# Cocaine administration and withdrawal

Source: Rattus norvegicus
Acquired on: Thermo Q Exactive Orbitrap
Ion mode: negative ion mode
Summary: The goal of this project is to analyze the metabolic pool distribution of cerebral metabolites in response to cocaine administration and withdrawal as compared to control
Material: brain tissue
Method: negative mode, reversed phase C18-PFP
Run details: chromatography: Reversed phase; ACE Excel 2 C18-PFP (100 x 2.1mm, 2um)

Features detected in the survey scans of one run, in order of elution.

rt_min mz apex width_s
0.95 817.0 1.3e5 2
0.97 415.2 1.1e5 4
1.01 665.1 4.5e5 2
1.02 283.1 7.5e4 2
1.04 305.0 1.2e5 2
1.05 181.0 1.3e5 2
1.05 111.0 7.5e4 2
1.06 243.1 7.2e4 3
1.08 151.0 6.9e5 2
1.08 349.2 8.8e4 2
1.09 148.0 1.9e5 2
1.10 979.1 1.1e5 2
1.10 976.0 6.8e4 2
1.13 122.0 7.0e4 2
1.15 827.1 9.3e5 5
1.18 755.1 1.4e5 3
1.20 346.1 1.2e5 2
1.24 168.0 6.3e4 3
1.31 989.1 1.2e6 4
1.31 223.0 8.4e4 2
1.32 242.1 1.5e5 2
1.38 130.0 6.8e5 2
1.38 818.4 3.6e5 2
1.38 737.4 1.4e5 2
1.38 236.1 9.4e4 2
1.40 278.1 3.0e5 2
1.40 899.4 2.7e5 2
1.40 980.5 2.5e5 2
1.41 557.1 1.4e5 2
1.41 318.0 7.0e4 2
1.42 521.9 1.6e5 2
1.43 519.2 1.2e5 2
1.44 243.0 1.5e6 3
1.44 133.1 8.9e5 2
1.44 486.9 5.8e5 1
1.44 111.0 3.4e5 2
1.44 587.9 9.6e4 2
1.44 344.1 9.4e4 2
1.44 377.0 6.8e4 2
1.44 374.0 7.8e4 2
